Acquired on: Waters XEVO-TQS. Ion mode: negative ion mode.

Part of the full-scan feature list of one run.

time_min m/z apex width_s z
1.80 158.823 1.2e7 32 -
1.80 159.015 9.4e6 58 -
1.80 158.567 7.3e6 61 -
1.80 243.646 6.6e6 18 -
1.80 201.779 5.6e6 50 -
1.80 243.518 5.4e6 42 -
1.80 202.164 4.7e6 53 -
1.85 158.887 1.2e7 32 -
1.85 159.079 1.0e7 34 -
1.85 158.631 7.8e6 58 -
1.85 243.774 7.5e6 29 -
1.85 243.902 7.1e6 24 -
1.85 159.143 7.1e6 61 -
1.85 243.582 5.7e6 42 -
1.85 159.272 5.2e6 55 -
1.85 134.688 4.6e6 29 -
1.89 158.951 9.1e6 58 -
1.89 158.439 6.2e6 26 -
1.89 243.966 6.0e6 45 -
1.93 158.695 8.6e6 55 -
2.11 134.944 5.5e6 46 -
2.11 135.136 5.3e6 25 -
2.15 134.112 4.2e7 11 -
2.15 134.048 3.8e7 14 -
2.15 133.920 3.8e7 14 -
2.15 133.856 3.6e7 14 -
2.15 133.984 3.6e7 14 -
2.15 134.176 3.2e7 14 -
2.15 134.240 3.0e7 14 -
2.15 133.792 2.9e7 14 -
2.15 133.728 2.8e7 11 -
2.15 133.664 2.2e7 14 -
2.15 134.304 2.1e7 14 -
2.15 133.600 2.0e7 14 -
2.15 134.368 1.5e7 17 -
2.15 133.536 1.4e7 17 -
2.15 133.472 6.6e6 14 -
2.15 134.432 6.5e6 20 -
2.15 134.624 4.9e6 13 -
2.39 190.064 4.8e6 17 -
2.43 189.808 4.7e6 16 -
2.48 232.699 1.3e7 51 -
2.48 123.933 6.6e6 54 -
2.48 232.379 5.5e6 38 -
2.52 162.921 1.4e7 11 -
2.52 162.729 1.3e7 11 -
2.52 162.857 1.1e7 11 -
2.52 160.744 1.1e7 16 -
2.52 162.985 1.1e7 11 -
2.52 162.793 1.1e7 11 -
2.52 162.600 1.0e7 11 -
2.52 160.616 9.7e6 18 -
2.52 162.536 9.5e6 11 -
2.52 160.808 8.1e6 24 -
2.52 162.665 7.9e6 11 -
2.52 162.408 7.8e6 11 -
2.52 163.049 7.6e6 8 -
2.52 160.488 7.2e6 18 -
2.52 160.552 7.1e6 11 -
2.52 162.472 6.9e6 13 -
2.52 160.424 6.6e6 16 -
2.52 163.113 6.2e6 11 -
2.52 187.888 6.1e6 11 -
2.52 187.696 6.0e6 24 -
2.52 187.760 5.9e6 11 -
2.52 160.360 4.9e6 21 -
2.52 187.824 4.9e6 16 -
2.57 233.148 1.3e7 59 -
2.57 160.936 1.3e7 11 -
2.57 160.680 1.2e7 16 -
2.57 161.000 1.2e7 8 -
2.57 160.872 1.1e7 18 -
2.57 161.064 8.3e6 13 -
2.57 161.128 6.5e6 16 -
2.57 187.952 6.1e6 22 -
2.57 125.981 5.9e6 51 -
2.57 187.632 5.7e6 16 -
2.57 126.045 5.2e6 48 -
2.57 188.016 4.8e6 27 -
2.61 233.340 6.6e6 29 -
2.61 124.061 5.8e6 59 -
2.61 125.917 5.6e6 45 -
2.61 126.109 5.0e6 42 -
2.61 123.485 4.6e6 40 -
2.65 115.098 9.8e6 67 -
2.65 114.970 7.9e6 133 -
2.65 114.714 7.8e6 40 -
2.65 232.443 7.6e6 34 -
2.65 123.677 6.2e6 51 -
2.65 125.725 6.0e6 42 -
2.65 123.997 5.9e6 51 -
2.65 235.196 5.7e6 16 -
2.65 214.711 5.5e6 38 -
2.65 124.125 5.3e6 45 -
2.65 123.613 5.2e6 56 -
2.65 125.789 5.2e6 46 -
2.65 126.174 4.9e6 21 -
2.70 232.828 1.5e7 54 -
2.70 232.763 1.5e7 51 -
2.70 232.635 1.3e7 54 -
2.70 114.906 9.2e6 48 -
2.70 214.903 6.6e6 34 -
2.70 214.839 6.2e6 26 -
2.70 212.854 5.6e6 34 -
2.70 212.726 4.9e6 13 -
2.70 212.534 4.9e6 24 -
2.70 214.647 4.9e6 34 -
2.70 125.661 4.7e6 51 -
2.70 203.956 4.6e6 24 -
2.74 233.276 8.8e6 48 -
2.74 223.865 7.4e6 13 -
2.74 214.967 6.8e6 13 -
2.74 123.741 6.7e6 48 -
2.74 223.801 6.7e6 16 -
2.74 223.929 6.6e6 24 -
2.74 223.609 6.5e6 21 -
2.74 223.673 6.1e6 24 -
2.74 123.549 6.0e6 42 -
2.74 214.775 5.9e6 26 -
2.74 223.545 5.8e6 26 -
2.74 223.737 5.7e6 32 -
2.74 203.828 5.3e6 18 -
2.74 221.945 5.2e6 13 -
2.74 213.046 5.1e6 21 -
2.74 212.662 5.0e6 18 -
2.74 212.790 4.6e6 40 -
2.79 123.805 6.1e6 42 -
2.79 114.586 5.6e6 62 -
2.79 134.880 5.5e6 21 -
2.79 221.753 5.4e6 13 -
2.79 223.993 5.2e6 21 -
2.79 223.481 5.1e6 26 -
2.79 223.353 5.0e6 38 -
2.79 223.417 4.7e6 26 -
2.79 203.700 4.5e6 29 -
2.83 125.597 5.4e6 37 -
2.83 200.883 4.9e6 37 -
2.83 205.941 4.6e6 21 -
2.87 125.853 6.5e6 46 -
2.87 123.869 5.8e6 48 -
2.92 132.896 5.0e6 24 -
2.92 236.925 4.9e6 18 -
2.92 132.768 4.8e6 32 -
2.92 135.008 4.8e6 18 -
2.96 217.015 2.9e7 34 -
2.96 216.631 1.8e7 37 -
2.96 216.567 1.5e7 16 -
2.96 217.336 1.1e7 16 -
2.96 216.439 9.4e6 40 -
2.96 234.876 8.9e6 13 -
2.96 234.748 6.5e6 16 -
2.96 234.556 5.4e6 18 -
2.96 234.684 4.9e6 45 -
2.96 133.088 4.8e6 11 -
3.00 217.208 2.1e7 37 -
3.00 234.812 6.8e6 32 -
3.00 217.400 5.5e6 37 -
3.00 201.011 5.0e6 34 -
3.00 201.203 4.9e6 16 -
3.05 140.898 3.3e7 11 -
3.05 140.770 3.1e7 11 -
3.05 140.962 3.1e7 11 -
3.05 141.026 3.0e7 11 -
3.05 141.090 2.8e7 11 -
3.05 140.834 2.8e7 11 -
3.05 140.706 2.6e7 11 -
3.05 141.154 2.5e7 16 -
3.05 141.218 2.4e7 16 -
3.05 141.282 2.1e7 16 -
3.05 140.642 1.9e7 18 -
3.05 140.578 1.9e7 11 -
3.05 141.346 1.5e7 11 -
3.05 140.514 1.4e7 13 -
3.05 140.450 8.3e6 11 -
3.05 141.410 5.5e6 13 -
3.18 164.969 1.6e7 16 -
3.18 164.905 1.4e7 11 -
3.18 165.097 1.4e7 18 -
3.18 164.841 1.4e7 18 -
3.18 165.033 1.3e7 18 -
3.18 164.777 1.3e7 18 -
3.18 165.161 1.2e7 16 -
3.18 164.649 1.1e7 18 -
3.18 164.713 1.0e7 21 -
3.18 165.225 1.0e7 18 -
3.18 164.521 8.1e6 18 -
3.18 165.289 7.5e6 13 -
3.18 164.585 7.5e6 21 -
3.18 165.353 6.3e6 16 -
3.18 120.796 6.3e6 16 -
3.18 121.116 6.3e6 16 -
3.18 120.860 6.2e6 8 -
3.18 121.180 5.2e6 8 -
3.18 121.052 5.1e6 8 -
3.18 164.457 4.6e6 18 -
3.84 96.980 1.4e7 16 -
3.84 97.172 1.4e7 11 -
3.84 96.660 1.3e7 11 -
3.84 96.852 1.3e7 11 -
3.84 96.916 1.2e7 11 -
3.84 97.108 1.2e7 11 -
3.84 96.788 1.2e7 11 -
3.84 96.724 1.2e7 11 -
3.84 97.044 1.1e7 13 -
3.84 96.596 1.1e7 13 -
3.84 174.764 7.7e6 18 -
3.84 97.236 7.2e6 11 -
3.84 174.956 5.7e6 16 -
3.84 194.481 5.2e6 32 -
3.84 174.700 5.1e6 24 -
3.84 174.572 4.8e6 16 -
3.88 194.866 7.9e6 47 -
3.88 194.930 7.6e6 47 -
3.88 194.674 7.4e6 24 -
3.88 194.609 5.5e6 47 -
3.93 240.765 8.4e6 21 -
3.93 240.958 7.9e6 11 -
3.93 240.637 7.3e6 16 -
3.93 240.829 7.1e6 13 -
3.93 194.738 6.4e6 55 -
3.93 240.573 6.2e6 13 -
3.93 240.701 6.2e6 13 -
3.93 240.509 5.9e6 13 -
3.93 240.894 5.8e6 16 -
3.93 194.545 5.8e6 32 -
3.93 241.022 5.1e6 24 -
3.93 238.653 5.1e6 18 -
3.93 237.757 4.9e6 18 -
3.93 241.086 4.8e6 29 -
3.93 237.949 4.8e6 16 -
3.93 234.812 4.7e6 16 -
3.93 238.973 4.7e6 21 -
3.93 238.013 4.7e6 13 -
3.93 238.845 4.7e6 16 -
3.93 240.381 4.6e6 13 -
3.97 239.037 4.6e6 21 -
4.06 194.802 7.1e6 47 -
4.19 195.058 5.4e6 53 -
4.23 194.994 6.8e6 50 -
4.28 195.122 6.8e6 45 -
4.59 172.715 5.4e6 21 -
5.86 217.079 2.5e7 42 -
5.86 216.823 2.5e7 45 -
5.86 216.759 2.4e7 37 -
5.86 216.631 2.2e7 34 -
5.86 216.695 2.2e7 37 -
5.86 216.503 1.6e7 26 -
5.86 217.336 1.4e7 42 -
5.86 216.439 9.1e6 26 -
5.90 216.887 2.5e7 40 -
5.90 217.400 9.5e6 18 -
5.95 175.148 5.1e6 21 -
5.95 216.375 4.9e6 29 -
6.03 217.015 2.8e7 34 -
6.03 216.951 2.8e7 37 -
6.03 216.567 1.9e7 37 -
6.03 217.272 1.5e7 45 -
6.08 217.144 2.5e7 40 -
6.08 217.208 2.5e7 42 -
6.78 155.046 4.6e6 16 -
14.86 325.136 6.7e6 11 -
14.86 311.054 6.3e6 13 -
14.86 310.926 6.3e6 8 -
14.86 324.944 6.2e6 8 -
14.86 311.182 6.0e6 16 -
14.86 292.874 6.0e6 8 -
14.86 310.733 5.7e6 13 -
14.86 293.194 5.7e6 21 -
14.86 293.066 5.7e6 11 -
14.86 325.008 5.2e6 13 -
14.86 310.862 5.0e6 16 -
14.91 283.079 1.2e7 13 -
14.91 283.143 1.0e7 11 -
14.91 283.272 1.0e7 21 -
14.91 282.759 9.7e6 13 -
14.91 283.208 9.5e6 13 -
14.91 282.951 8.9e6 13 -
14.91 283.015 8.5e6 13 -
14.91 283.464 7.5e6 21 -
14.91 338.963 6.5e6 13 -
14.91 283.336 6.1e6 11 -
14.91 339.219 6.0e6 11 -
14.91 338.899 5.3e6 8 -
16.35 95.188 1.5e7 24 -
16.35 94.803 1.4e7 26 -
16.35 94.739 1.4e7 26 -
16.35 95.252 1.1e7 24 -
16.35 95.316 5.9e6 21 -
16.40 95.124 1.5e7 24 -
16.40 94.995 1.4e7 24 -
16.40 94.675 1.3e7 24 -
16.40 94.611 1.0e7 24 -
16.40 76.941 8.1e6 32 -
16.40 76.813 7.7e6 26 -
16.40 118.875 7.2e6 79 -
16.40 155.238 5.3e6 55 -
16.44 172.779 1.4e7 29 -
16.44 94.931 1.3e7 26 -
16.44 172.843 1.2e7 40 -
16.44 173.100 1.2e7 37 -
16.44 94.867 1.2e7 29 -
16.44 95.059 1.2e7 26 -
16.44 173.164 1.2e7 40 -
16.44 172.587 1.2e7 26 -
16.44 196.786 1.0e7 45 -
16.44 196.850 1.0e7 53 -
16.44 196.722 9.7e6 42 -
16.44 154.662 9.0e6 37 -
16.44 77.005 8.7e6 32 -
16.44 196.658 8.5e6 29 -
16.44 77.069 8.3e6 29 -
16.44 119.067 8.3e6 21 -
16.44 154.918 8.3e6 42 -
16.44 76.749 8.1e6 26 -
16.44 76.877 8.1e6 32 -
16.44 172.459 8.1e6 29 -
16.44 76.685 7.9e6 29 -
16.44 119.003 7.9e6 34 -
16.44 94.483 7.9e6 32 -
16.44 77.197 7.6e6 16 -
16.44 119.195 7.5e6 34 -
16.44 76.621 7.4e6 32 -
16.44 154.726 7.4e6 47 -
16.44 77.133 7.3e6 29 -
16.44 118.939 6.9e6 61 -
16.44 154.598 6.7e6 42 -
16.44 76.557 6.1e6 40 -
16.44 76.493 6.0e6 37 -
16.44 119.259 5.9e6 53 -
16.44 172.395 5.9e6 29 -
16.44 173.292 5.5e6 47 -
16.44 196.466 5.2e6 29 -
16.44 197.362 4.6e6 74 -
16.49 173.036 1.7e7 32 -
16.49 172.971 1.7e7 37 -
16.49 172.651 1.3e7 29 -
16.49 172.715 1.2e7 47 -
16.49 256.769 1.1e7 100 -
16.49 154.854 1.1e7 40 -
16.49 338.899 1.1e7 263 -
16.49 172.523 9.5e6 37 -
16.49 197.042 9.5e6 50 -
16.49 292.874 9.4e6 277 -
16.49 196.978 9.2e6 103 -
16.49 196.594 8.9e6 24 -
16.49 94.547 8.8e6 26 -
16.49 118.811 7.6e6 55 -
16.49 118.747 6.4e6 87 -
16.49 154.470 5.8e6 32 -
16.49 118.683 5.6e6 66 -
16.49 339.539 4.7e6 319 -
16.53 172.907 1.4e7 42 -
16.53 257.025 1.2e7 58 -
16.53 256.641 1.2e7 82 -
16.53 257.153 9.6e6 87 -
16.53 256.513 9.4e6 61 -
16.53 154.982 9.2e6 37 -
16.53 173.228 8.2e6 42 -
16.53 119.131 8.1e6 53 -
16.53 256.449 7.9e6 113 -
16.53 154.790 7.8e6 50 -
16.53 155.110 6.9e6 37 -
16.53 233.276 6.8e6 58 -
16.53 154.534 6.7e6 29 -
16.53 155.174 6.1e6 100 -
16.53 314.830 5.8e6 71 -
16.53 314.510 4.9e6 61 -
16.53 173.356 4.6e6 21 -
16.57 232.571 1.4e7 50 -
16.57 256.833 1.4e7 76 -
16.57 197.106 9.9e6 34 -
16.57 197.234 9.4e6 47 -
16.57 293.130 9.2e6 332 -
16.57 292.554 6.9e6 66 -
16.57 220.856 4.9e6 16 -
16.57 234.812 4.7e6 69 -
16.57 315.214 4.6e6 34 -
16.57 314.574 4.6e6 82 -
16.62 256.577 1.1e7 71 -
16.62 256.961 1.1e7 113 -
16.62 292.938 9.5e6 211 -
16.62 292.682 9.4e6 87 -
16.62 155.046 8.9e6 50 -
16.62 292.618 7.9e6 158 -
16.62 197.170 7.8e6 50 -
16.62 196.530 6.0e6 45 -
16.62 314.638 5.6e6 69 -
16.62 197.298 4.9e6 129 -
16.62 396.766 4.8e6 58 -
16.66 233.020 1.8e7 61 -
16.66 256.705 1.3e7 95 -
16.66 232.507 1.2e7 47 -
16.66 292.810 1.1e7 203 -
16.66 232.443 1.0e7 58 -
16.66 196.914 9.8e6 40 -
16.66 314.702 6.5e6 50 -
16.66 314.766 5.7e6 55 -
16.66 315.086 4.7e6 97 -
16.71 232.892 1.8e7 53 -
16.71 232.956 1.7e7 32 -
